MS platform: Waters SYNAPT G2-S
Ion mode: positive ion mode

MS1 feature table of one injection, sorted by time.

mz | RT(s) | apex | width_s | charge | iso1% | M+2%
796.7305 | 23 | 4.5e2 | 52 | - | - | -
256.2641 | 27 | 5.0e2 | 29 | - | - | -
170.1286 | 27 | 3.2e2 | 49 | - | - | -
787.6136 | 31 | 9.8e2 | 45 | - | - | -
349.1826 | 35 | 8.3e2 | 64 | - | - | -
734.5387 | 35 | 4.8e2 | 40 | - | - | -
318.9084 | 35 | 4.4e2 | 52 | - | - | -
103.9564 | 35 | 4.2e2 | 45 | - | - | -
119.0872 | 35 | 4.1e2 | 20 | - | - | -
621.4012 | 35 | 3.6e2 | 32 | - | - | -
840.6605 | 35 | 3.1e2 | 40 | - | - | -
790.6320 | 39 | 6.2e2 | 49 | - | - | -
837.2231 | 39 | 5.8e2 | 45 | - | - | -
171.0445 | 39 | 5.2e2 | 45 | - | - | -
505.1064 | 39 | 4.7e2 | 37 | - | - | -
250.1912 | 39 | 4.2e2 | 32 | - | - | -
775.5943 | 39 | 4.1e2 | 29 | - | - | -
732.5358 | 39 | 4.0e2 | 57 | - | - | -
302.9339 | 39 | 3.9e2 | 37 | - | - | -
125.0260 | 39 | 2.9e2 | 37 | - | - | -
761.5677 | 43 | 4.9e2 | 45 | - | - | -
776.5750 | 43 | 4.9e2 | 25 | - | - | -
351.1395 | 43 | 3.2e2 | 29 | - | - | -
498.2333 | 43 | 3.0e2 | 29 | - | - | -
720.5225 | 47 | 4.9e2 | 37 | - | - | -
322.7127 | 47 | 4.7e2 | 29 | - | - | -
278.9527 | 47 | 4.1e2 | 29 | - | - | -
848.7704 | 47 | 3.9e2 | 29 | - | - | -
527.2443 | 47 | 3.8e2 | 33 | - | - | -
158.1549 | 47 | 3.5e2 | 24 | - | - | -
801.6328 | 52 | 7.4e2 | 25 | 1 | 66 | -
717.3689 | 52 | 5.4e2 | 29 | - | - | -
839.6489 | 52 | 4.8e2 | 45 | - | - | -
842.6690 | 55 | 7.9e2 | 25 | - | - | -
708.1212 | 55 | 4.7e2 | 29 | - | - | -
748.5524 | 55 | 4.4e2 | 29 | - | - | -
348.1546 | 55 | 4.2e2 | 29 | - | - | -
731.5353 | 60 | 5.6e2 | 49 | - | - | -
759.5641 | 60 | 5.5e2 | 29 | - | - | -
787.5854 | 60 | 4.8e2 | 37 | - | - | -
777.5690 | 60 | 4.7e2 | 36 | - | - | -
669.6191 | 60 | 4.3e2 | 20 | - | - | -
665.4235 | 60 | 3.4e2 | 20 | - | - | -
382.2521 | 64 | 6.4e2 | 49 | - | - | -
830.6618 | 64 | 5.9e2 | 29 | - | - | -
135.1211 | 64 | 4.7e2 | 20 | - | - | -
318.2778 | 64 | 3.3e2 | 37 | - | - | -
816.6488 | 67 | 9.4e2 | 90 | - | - | -
286.3089 | 67 | 6.2e2 | 49 | - | - | -
844.6930 | 67 | 6.1e2 | 33 | - | - | -
241.2350 | 67 | 5.2e2 | 20 | - | - | -
710.2042 | 76 | 5.6e2 | 37 | - | - | -
430.2428 | 80 | 9.1e2 | 37 | - | - | -
485.3032 | 80 | 5.9e2 | 36 | - | - | -
817.6457 | 84 | 8.0e2 | 74 | - | - | -
234.1844 | 84 | 7.6e2 | 29 | - | - | -
522.5928 | 84 | 6.8e2 | 33 | - | - | -
210.1841 | 89 | 8.1e2 | 37 | - | - | -
221.0839 | 89 | 5.8e2 | 255 | - | - | -
192.1382 | 93 | 8.1e2 | 241 | - | - | -
445.2315 | 93 | 8.0e2 | 41 | - | - | -
242.2844 | 93 | 7.6e2 | 20 | - | - | -
585.2902 | 93 | 7.3e2 | 53 | - | - | -
311.2050 | 96 | 6.5e2 | 20 | - | - | -
376.3542 | 101 | 8.5e2 | 29 | - | - | -
835.5960 | 101 | 7.0e2 | 33 | - | - | -
786.6012 | 105 | 7.4e2 | 78 | - | - | -
788.6111 | 105 | 7.0e2 | 29 | - | - | -
781.1354 | 109 | 1.0e3 | 29 | - | - | -
320.2935 | 109 | 9.5e2 | 49 | - | - | -
167.1545 | 109 | 4.4e2 | 24 | - | - | -
459.2727 | 113 | 1.1e3 | 37 | - | - | -
278.9536 | 113 | 6.0e2 | 81 | - | - | -
224.1281 | 113 | 5.9e2 | 172 | - | - | -
693.4599 | 113 | 4.8e2 | 25 | - | - | -
129.1391 | 118 | 1.2e3 | 37 | - | - | -
677.2579 | 118 | 1.1e3 | 36 | - | - | -
112.1126 | 118 | 1.1e3 | 143 | - | - | -
322.2108 | 118 | 9.7e2 | 41 | - | - | -
177.0613 | 118 | 8.5e2 | 184 | - | - | -
294.9288 | 118 | 8.3e2 | 37 | - | - | -
323.1967 | 118 | 7.8e2 | 66 | - | - | -
170.1653 | 118 | 7.7e2 | 78 | - | - | -
307.2014 | 118 | 6.2e2 | 86 | - | - | -
745.5415 | 118 | 6.0e2 | 83 | - | - | -
294.2031 | 118 | 5.5e2 | 37 | - | - | -
376.9315 | 118 | 5.3e2 | 78 | - | - | -
188.1762 | 118 | 5.0e2 | 50 | - | - | -
790.5988 | 118 | 4.6e2 | 29 | - | - | -
790.6305 | 121 | 7.2e2 | 57 | - | - | -
837.2363 | 121 | 6.8e2 | 123 | - | - | -
787.6230 | 121 | 6.4e2 | 29 | - | - | -
832.6944 | 121 | 5.5e2 | 37 | - | - | -
731.5359 | 121 | 4.9e2 | 49 | - | - | -
120.1023 | 121 | 4.7e2 | 24 | - | - | -
761.5792 | 121 | 4.2e2 | 15 | - | - | -
313.1850 | 125 | 9.0e2 | 44 | - | - | -
844.6703 | 125 | 8.0e2 | 49 | - | - | -
816.6429 | 125 | 8.0e2 | 37 | - | - | -
308.2167 | 125 | 7.2e2 | 37 | - | - | -
523.3047 | 125 | 4.3e2 | 25 | - | - | -
842.6700 | 130 | 1.1e3 | 34 | - | - | -
349.3281 | 130 | 4.4e2 | 176 | - | - | -
125.1085 | 130 | 4.3e2 | 69 | - | - | -
758.5656 | 130 | 2.9e2 | 22 | - | - | -
430.0887 | 133 | 7.6e2 | 175 | - | - | -
693.4517 | 133 | 6.0e2 | 36 | - | - | -
839.6434 | 133 | 5.9e2 | 29 | - | - | -
828.6520 | 133 | 5.9e2 | 62 | - | - | -
839.6119 | 133 | 4.4e2 | 29 | - | - | -
251.0469 | 133 | 3.8e2 | 61 | - | - | -
285.2913 | 138 | 5.0e2 | 42 | - | - | -
789.6172 | 138 | 4.5e2 | 22 | - | - | -
153.1389 | 138 | 4.4e2 | 90 | - | - | -
292.1450 | 138 | 4.2e2 | 29 | - | - | -
309.1134 | 138 | 4.1e2 | 32 | - | - | -
814.6414 | 138 | 4.1e2 | 66 | - | - | -
575.4985 | 138 | 4.0e2 | 29 | - | - | -
718.5222 | 138 | 4.0e2 | 24 | - | - | -
119.0874 | 138 | 3.9e2 | 29 | - | - | -
151.0970 | 138 | 3.1e2 | 36 | - | - | -
845.6777 | 142 | 9.7e2 | 32 | - | - | -
629.3122 | 142 | 8.8e2 | 81 | - | - | -
837.2256 | 142 | 6.3e2 | 42 | - | - | -
664.4433 | 142 | 6.2e2 | 66 | - | - | -
374.3399 | 142 | 5.0e2 | 49 | - | - | -
776.5746 | 142 | 4.7e2 | 62 | - | - | -
461.1944 | 142 | 4.2e2 | 32 | - | - | -
271.1513 | 142 | 4.1e2 | 41 | - | - | -
761.6089 | 142 | 3.7e2 | 54 | - | - | -
509.3528 | 142 | 3.5e2 | 45 | - | - | -
585.2911 | 147 | 5.6e2 | 25 | - | - | -
520.3313 | 147 | 5.0e2 | 110 | - | - | -
804.6607 | 147 | 5.0e2 | 25 | - | - | -
696.6487 | 147 | 4.3e2 | 37 | - | - | -
473.3184 | 147 | 3.8e2 | 32 | - | - | -
369.4271 | 147 | 3.8e2 | 54 | - | - | -
570.5965 | 147 | 3.3e2 | 29 | - | - | -
296.2944 | 150 | 1.1e3 | 74 | - | - | -
349.1833 | 150 | 9.8e2 | 250 | - | - | -
209.1627 | 150 | 9.0e2 | 32 | - | - | -
353.1420 | 150 | 8.7e2 | 54 | - | - | -
503.3293 | 150 | 7.9e2 | 77 | - | - | -
839.6251 | 150 | 5.9e2 | 45 | - | - | -
801.6216 | 150 | 5.5e2 | 66 | - | - | -
247.1142 | 150 | 5.4e2 | 24 | - | - | -
731.5251 | 150 | 5.3e2 | 42 | - | - | -
720.5136 | 150 | 5.0e2 | 64 | - | - | -
399.3576 | 150 | 5.0e2 | 57 | - | - | -
212.1648 | 150 | 4.7e2 | 106 | - | - | -
402.2411 | 150 | 4.4e2 | 25 | - | - | -
828.6586 | 150 | 4.2e2 | 86 | - | - | -
476.3036 | 150 | 3.6e2 | 20 | - | - | -
415.2611 | 150 | 3.2e2 | 24 | - | - | -
787.5940 | 154 | 1.1e3 | 54 | - | - | -
541.2609 | 154 | 1.1e3 | 99 | - | - | -
371.3261 | 154 | 1.1e3 | 20 | - | - | -
503.3129 | 154 | 8.0e2 | 29 | - | - | -
327.2003 | 154 | 6.9e2 | 103 | - | - | -
614.1775 | 154 | 6.8e2 | 45 | - | - | -
761.3888 | 154 | 5.7e2 | 74 | - | - | -
206.1180 | 154 | 5.1e2 | 69 | - | - | -
241.2717 | 154 | 5.0e2 | 213 | - | - | -
802.6273 | 154 | 5.0e2 | 44 | - | - | -
799.6204 | 154 | 4.3e2 | 49 | - | - | -
393.2082 | 154 | 4.3e2 | 57 | - | - | -
811.6075 | 154 | 4.3e2 | 49 | - | - | -
100.0760 | 154 | 3.2e2 | 24 | - | - | -
832.6814 | 158 | 9.5e2 | 86 | - | - | -
547.3515 | 158 | 9.3e2 | 32 | - | - | -
487.5065 | 158 | 8.9e2 | 135 | - | - | -
237.2324 | 158 | 8.2e2 | 139 | - | - | -
307.2037 | 158 | 5.4e2 | 41 | - | - | -
567.3250 | 158 | 4.9e2 | 57 | - | - | -
462.2676 | 158 | 4.7e2 | 89 | - | - | -
819.6736 | 158 | 4.6e2 | 25 | - | - | -
428.3705 | 158 | 4.3e2 | 49 | - | - | -
552.6323 | 158 | 3.7e2 | 61 | - | - | -
533.3155 | 162 | 1.2e3 | 29 | - | - | -
594.3664 | 162 | 9.2e2 | 37 | - | - | -
781.1557 | 162 | 8.9e2 | 29 | 1 | 66 | -
638.3924 | 162 | 5.9e2 | 29 | - | - | -
431.0871 | 162 | 4.8e2 | 45 | - | - | -
463.2671 | 162 | 4.7e2 | 41 | - | - | -
459.3082 | 162 | 4.1e2 | 45 | - | - | -
124.0874 | 162 | 3.3e2 | 41 | - | - | -
841.6746 | 167 | 1.1e3 | 29 | - | - | -
664.4616 | 167 | 1.0e3 | 41 | - | - | -
522.5950 | 167 | 8.6e2 | 111 | - | - | -
585.2848 | 167 | 8.2e2 | 306 | - | - | -
599.3205 | 167 | 8.0e2 | 32 | - | - | -
708.1268 | 167 | 6.5e2 | 158 | - | - | -
523.3010 | 167 | 5.4e2 | 213 | - | - | -
705.4998 | 167 | 5.0e2 | 66 | - | - | -
240.9870 | 167 | 4.5e2 | 57 | - | - | -
441.3230 | 167 | 3.8e2 | 29 | - | - | -
840.6487 | 167 | 3.6e2 | 32 | - | - | -
774.5857 | 167 | 3.2e2 | 66 | - | - | -
104.9929 | 167 | 3.1e2 | 44 | - | - | -
717.3638 | 170 | 6.7e2 | 195 | - | - | -
788.5966 | 170 | 5.9e2 | 82 | - | - | -
371.2255 | 170 | 5.7e2 | 44 | - | - | -
759.5755 | 170 | 4.9e2 | 42 | - | - | -
240.8654 | 170 | 4.8e2 | 62 | - | - | -
256.2629 | 170 | 4.8e2 | 118 | - | - | -
815.6170 | 170 | 4.6e2 | 49 | - | - | -
269.2654 | 170 | 4.0e2 | 52 | - | - | -
294.9282 | 170 | 3.8e2 | 49 | - | - | -
170.1288 | 170 | 3.7e2 | 54 | - | - | -
129.1026 | 170 | 3.7e2 | 44 | - | - | -
829.6495 | 175 | 1.0e3 | 45 | - | - | -
731.1394 | 175 | 7.9e2 | 41 | - | - | -
537.4865 | 175 | 6.0e2 | 62 | - | - | -
603.5344 | 175 | 4.8e2 | 61 | - | - | -
289.7763 | 175 | 4.5e2 | 77 | - | - | -
438.3142 | 175 | 4.3e2 | 37 | - | - | -
774.5999 | 175 | 3.1e2 | 41 | - | - | -
413.2650 | 179 | 1.1e3 | 143 | - | - | -
410.1848 | 179 | 4.7e2 | 52 | - | - | -
188.1754 | 179 | 4.3e2 | 37 | - | - | -
383.2721 | 182 | 7.5e2 | 44 | - | - | -
640.5915 | 182 | 6.3e2 | 61 | - | - | -
437.2014 | 182 | 5.1e2 | 57 | - | - | -
710.2019 | 182 | 5.1e2 | 81 | - | - | -
717.5134 | 182 | 4.8e2 | 99 | - | - | -
318.2783 | 182 | 3.6e2 | 54 | - | - | -
210.1851 | 187 | 6.4e2 | 94 | - | - | -
733.5375 | 187 | 5.9e2 | 66 | - | - | -
523.4706 | 187 | 5.4e2 | 163 | - | - | -
804.6560 | 187 | 5.2e2 | 73 | - | - | -
320.7164 | 187 | 4.8e2 | 139 | - | - | -
789.5958 | 187 | 4.7e2 | 40 | - | - | -
176.1072 | 187 | 4.2e2 | 91 | - | - | -
577.5161 | 187 | 3.7e2 | 57 | - | - | -
281.0995 | 187 | 3.2e2 | 62 | - | - | -
171.0435 | 187 | 2.6e2 | 49 | - | - | -
752.2397 | 191 | 8.8e2 | 82 | - | - | -
282.0527 | 191 | 6.5e2 | 86 | - | - | -
411.2804 | 191 | 5.9e2 | 52 | - | - | -
246.1257 | 191 | 5.3e2 | 110 | - | - | -
732.1356 | 191 | 5.1e2 | 232 | - | - | -
748.5509 | 191 | 5.1e2 | 77 | - | - | -
804.6456 | 191 | 4.9e2 | 94 | - | - | -
322.1341 | 191 | 4.9e2 | 175 | - | - | -
360.9586 | 191 | 3.5e2 | 69 | - | - | -
236.1644 | 191 | 3.5e2 | 37 | - | - | -
815.6300 | 195 | 8.3e2 | 32 | - | - | -
706.1413 | 195 | 7.0e2 | 66 | - | - | -
519.1365 | 195 | 6.8e2 | 160 | - | - | -
230.1512 | 195 | 6.3e2 | 148 | - | - | -
509.3589 | 195 | 5.8e2 | 139 | - | - | -
166.1593 | 195 | 5.6e2 | 118 | - | - | -
357.2396 | 195 | 4.2e2 | 49 | - | - | -
565.5189 | 195 | 4.0e2 | 91 | - | - | -
476.3050 | 195 | 3.8e2 | 33 | - | - | -
779.1377 | 199 | 8.8e2 | 24 | - | - | -
814.6286 | 199 | 8.2e2 | 128 | - | - | -
585.2907 | 199 | 7.8e2 | 45 | - | - | -
830.6580 | 199 | 6.1e2 | 110 | - | - | -
637.3073 | 199 | 4.6e2 | 37 | - | - | -
575.4961 | 199 | 4.3e2 | 32 | - | - | -
271.1502 | 199 | 4.3e2 | 29 | - | - | -
397.1683 | 199 | 4.1e2 | 29 | - | - | -
793.5468 | 199 | 4.0e2 | 24 | - | - | -
786.6139 | 199 | 4.0e2 | 32 | - | - | -
403.3582 | 199 | 3.5e2 | 29 | - | - | -
846.6844 | 204 | 8.2e2 | 45 | 1 | 55 | -
237.1953 | 204 | 7.0e2 | 128 | - | - | -
207.0324 | 204 | 6.5e2 | 163 | - | - | -
136.9404 | 204 | 6.4e2 | 155 | - | - | -
195.1571 | 204 | 6.4e2 | 229 | - | - | -
483.1774 | 204 | 5.9e2 | 135 | - | - | -
607.3875 | 204 | 5.7e2 | 25 | - | - | -
233.1625 | 204 | 5.6e2 | 118 | - | - | -
383.2577 | 204 | 5.6e2 | 20 | - | - | -
213.8471 | 204 | 5.5e2 | 135 | - | - | -
381.1072 | 204 | 5.4e2 | 41 | - | - | -
479.2768 | 204 | 4.9e2 | 143 | - | - | -
632.1134 | 204 | 4.9e2 | 40 | - | - | -
136.0623 | 204 | 4.7e2 | 94 | - | - | -
709.4448 | 204 | 3.7e2 | 37 | - | - | -
691.4765 | 204 | 3.6e2 | 25 | - | - | -
304.9299 | 204 | 3.3e2 | 78 | - | - | -
818.6570 | 207 | 7.6e2 | 61 | - | - | -
788.6126 | 207 | 7.5e2 | 40 | 1 | 79 | -
832.6927 | 207 | 6.8e2 | 126 | - | - | -
454.2115 | 207 | 5.7e2 | 205 | - | - | -
225.1959 | 207 | 5.3e2 | 29 | - | - | -
659.3245 | 207 | 5.2e2 | 32 | - | - | -
787.5941 | 207 | 5.1e2 | 33 | - | - | -
577.3311 | 207 | 4.9e2 | 33 | - | - | -
178.1229 | 207 | 4.7e2 | 98 | - | - | -
223.2178 | 207 | 4.6e2 | 37 | - | - | -
811.5839 | 207 | 4.6e2 | 45 | - | - | -
135.1204 | 207 | 4.1e2 | 24 | - | - | -
731.1301 | 211 | 1.1e3 | 171 | - | - | -
503.1068 | 211 | 1.0e3 | 89 | - | - | -
723.5050 | 211 | 6.8e2 | 110 | - | - | -
125.0260 | 211 | 5.8e2 | 74 | - | - | -
691.4900 | 211 | 3.7e2 | 29 | - | - | -
373.2189 | 211 | 2.6e2 | 37 | - | - | -
499.1514 | 216 | 1.1e3 | 123 | - | - | -
831.6630 | 216 | 8.7e2 | 50 | 1 | 60 | -
775.6178 | 216 | 5.5e2 | 159 | - | - | -
761.5686 | 216 | 3.7e2 | 29 | - | - | -
564.3558 | 216 | 3.3e2 | 50 | - | - | -
504.1049 | 219 | 6.8e2 | 77 | - | - | -
158.0128 | 219 | 6.6e2 | 118 | - | - | -
366.1596 | 219 | 6.3e2 | 240 | - | - | -
343.0727 | 219 | 5.8e2 | 94 | - | - | -
833.6815 | 219 | 5.1e2 | 54 | - | - | -
242.2843 | 219 | 5.0e2 | 163 | - | - | -
190.1435 | 219 | 4.1e2 | 70 | - | - | -
805.4093 | 219 | 3.6e2 | 45 | - | - | -
441.3199 | 219 | 3.5e2 | 37 | - | - | -
186.1850 | 219 | 3.4e2 | 94 | - | - | -
282.0510 | 224 | 8.7e2 | 101 | - | - | -
369.3844 | 224 | 7.3e2 | 49 | - | - | -
751.5662 | 224 | 7.2e2 | 77 | - | - | -
289.1385 | 224 | 6.3e2 | 45 | - | - | -
335.1705 | 224 | 5.9e2 | 40 | - | - | -
841.6453 | 224 | 4.4e2 | 50 | - | - | -
747.5480 | 224 | 4.1e2 | 57 | - | - | -
794.7190 | 224 | 3.5e2 | 37 | - | - | -
227.2005 | 224 | 3.3e2 | 25 | - | - | -
631.1113 | 228 | 6.1e2 | 101 | - | - | -
240.8664 | 228 | 5.3e2 | 54 | - | - | -
734.5329 | 228 | 5.1e2 | 102 | - | - | -
430.2432 | 228 | 4.8e2 | 156 | - | - | -
298.3463 | 228 | 4.1e2 | 74 | - | - | -
693.4622 | 228 | 4.1e2 | 45 | - | - | -
790.5957 | 228 | 3.8e2 | 40 | - | - | -
246.7835 | 228 | 3.7e2 | 44 | - | - | -
270.3148 | 228 | 3.3e2 | 37 | - | - | -
285.2897 | 228 | 2.9e2 | 45 | - | - | -
142.0351 | 232 | 1.1e3 | 143 | - | - | -
782.1439 | 232 | 8.6e2 | 126 | - | - | -
643.2388 | 232 | 8.0e2 | 102 | - | - | -
581.3192 | 232 | 7.7e2 | 114 | - | - | -
759.5636 | 232 | 6.2e2 | 74 | - | - | -
141.9134 | 232 | 5.6e2 | 118 | - | - | -
116.8914 | 232 | 4.7e2 | 25 | - | - | -
539.1618 | 232 | 4.6e2 | 114 | - | - | -
311.2063 | 232 | 4.1e2 | 20 | - | - | -
278.9525 | 232 | 3.9e2 | 148 | - | - | -
129.1021 | 232 | 3.5e2 | 29 | - | - | -
845.6564 | 232 | 3.4e2 | 49 | - | - | -
787.6034 | 236 | 1.2e3 | 65 | - | - | -
294.2065 | 236 | 7.8e2 | 192 | - | - | -
813.6035 | 236 | 6.5e2 | 40 | - | - | -
816.6339 | 236 | 6.2e2 | 40 | - | - | -
603.5245 | 236 | 6.2e2 | 208 | - | - | -
846.7107 | 236 | 5.5e2 | 77 | - | - | -
549.4850 | 236 | 4.6e2 | 103 | - | - | -
480.2778 | 236 | 4.3e2 | 42 | - | - | -
720.5123 | 236 | 3.8e2 | 62 | - | - | -
308.2170 | 236 | 3.7e2 | 86 | - | - | -
693.1774 | 236 | 3.2e2 | 20 | - | - | -
215.1258 | 236 | 3.1e2 | 20 | - | - | -
175.1452 | 236 | 2.7e2 | 33 | - | - | -
752.2312 | 239 | 1.0e3 | 57 | - | - | -
388.3931 | 239 | 9.8e2 | 74 | - | - | -
465.3465 | 239 | 9.5e2 | 40 | - | - | -
841.6759 | 239 | 8.6e2 | 37 | - | - | -
533.3437 | 239 | 6.9e2 | 200 | - | - | -
665.4182 | 239 | 5.7e2 | 29 | - | - | -
311.2032 | 239 | 5.6e2 | 176 | - | - | -
745.5543 | 239 | 4.0e2 | 37 | - | - | -
497.2293 | 244 | 9.7e2 | 37 | - | - | -
522.5962 | 244 | 9.2e2 | 183 | - | - | -
309.2159 | 244 | 7.9e2 | 103 | - | - | -
816.6509 | 244 | 7.5e2 | 52 | - | - | -
828.6481 | 244 | 5.5e2 | 54 | - | - | -
223.2169 | 244 | 5.1e2 | 90 | - | - | -
381.1088 | 244 | 4.8e2 | 86 | - | - | -
706.4961 | 244 | 4.5e2 | 118 | - | - | -
710.2049 | 244 | 4.4e2 | 77 | - | - | -
376.9312 | 244 | 4.4e2 | 102 | - | - | -
848.7689 | 244 | 3.9e2 | 40 | - | - | -
775.6296 | 244 | 3.7e2 | 44 | - | - | -
761.3859 | 244 | 3.5e2 | 24 | - | - | -
575.5051 | 244 | 3.4e2 | 61 | - | - | -
353.2188 | 244 | 2.8e2 | 29 | - | - | -
688.2072 | 248 | 7.9e2 | 42 | - | - | -
219.1871 | 248 | 7.8e2 | 147 | - | - | -
614.1803 | 248 | 6.7e2 | 147 | - | - | -
732.5425 | 248 | 5.7e2 | 107 | - | - | -
441.2959 | 248 | 5.0e2 | 163 | - | - | -
415.2520 | 248 | 4.7e2 | 49 | - | - | -
326.9667 | 248 | 4.3e2 | 98 | - | - | -
786.5897 | 253 | 6.8e2 | 74 | - | - | -
847.6956 | 253 | 5.3e2 | 22 | - | - | -
760.5810 | 253 | 4.0e2 | 42 | - | - | -
405.2213 | 253 | 3.8e2 | 86 | - | - | -
785.5655 | 253 | 3.6e2 | 29 | - | - | -
348.1862 | 253 | 2.5e2 | 25 | - | - | -
782.1507 | 256 | 8.2e2 | 49 | 1 | 67 | -
214.2529 | 256 | 7.6e2 | 114 | - | - | -
335.1218 | 256 | 6.2e2 | 49 | - | - | -
705.5081 | 256 | 4.8e2 | 22 | - | - | -
